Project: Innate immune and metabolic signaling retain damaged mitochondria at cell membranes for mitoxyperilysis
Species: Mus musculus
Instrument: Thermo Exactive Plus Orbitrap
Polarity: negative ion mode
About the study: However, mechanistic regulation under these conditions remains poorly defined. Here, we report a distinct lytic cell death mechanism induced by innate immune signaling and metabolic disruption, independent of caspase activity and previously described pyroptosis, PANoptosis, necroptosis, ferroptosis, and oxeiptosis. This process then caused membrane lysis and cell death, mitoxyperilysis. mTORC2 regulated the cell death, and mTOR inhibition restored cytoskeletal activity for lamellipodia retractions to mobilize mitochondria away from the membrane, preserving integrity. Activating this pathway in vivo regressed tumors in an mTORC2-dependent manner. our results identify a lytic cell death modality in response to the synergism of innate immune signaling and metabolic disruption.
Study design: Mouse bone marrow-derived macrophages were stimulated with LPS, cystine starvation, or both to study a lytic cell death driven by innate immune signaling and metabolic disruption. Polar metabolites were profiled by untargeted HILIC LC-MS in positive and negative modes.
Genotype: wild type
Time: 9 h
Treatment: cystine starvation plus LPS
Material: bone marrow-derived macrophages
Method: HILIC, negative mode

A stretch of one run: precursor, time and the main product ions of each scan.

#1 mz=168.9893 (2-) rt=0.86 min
strong (>30%): 168.9894
medium (5-30%): 185.5254 172.9200 150.8002 146.3833 141.1447 125.0972 100.8361 57.1954
weak (<5%): 177.3663

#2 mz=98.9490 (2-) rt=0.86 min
strong (>30%): 98.9490
weak (<5%): 112.0138 102.3483 92.3414 74.7255 63.7309 59.8547 50.3070

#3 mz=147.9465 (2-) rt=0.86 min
strong (>30%): 103.9567
weak (<5%): 147.9466

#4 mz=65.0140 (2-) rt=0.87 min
strong (>30%): 65.0140
weak (<5%): 76.5903 70.1862 66.5867

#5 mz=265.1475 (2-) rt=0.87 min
strong (>30%): 265.1477 59.0133
medium (5-30%): 96.9601
weak (<5%): 282.0599 245.9692 244.3834 193.6539 126.2090 122.5798 90.5625

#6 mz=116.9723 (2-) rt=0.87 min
strong (>30%): 99.9258

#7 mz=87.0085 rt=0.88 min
strong (>30%): 87.0085 78.9239 60.9706 58.0387

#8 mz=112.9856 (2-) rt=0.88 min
strong (>30%): 68.9953
medium (5-30%): 134.0739 95.9522 90.9466 80.4447 66.5592
weak (<5%): 74.9202 71.3824 60.6555 55.2191

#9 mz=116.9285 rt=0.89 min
strong (>30%): 116.9286
medium (5-30%): 99.9258

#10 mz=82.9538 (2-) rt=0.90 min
strong (>30%): 82.9539
weak (<5%): 66.9587

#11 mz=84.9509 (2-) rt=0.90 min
strong (>30%): 84.9510
weak (<5%): 68.9558

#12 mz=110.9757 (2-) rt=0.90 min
strong (>30%): 110.9757
medium (5-30%): 79.9570
weak (<5%): 95.9521 95.9346 80.9648
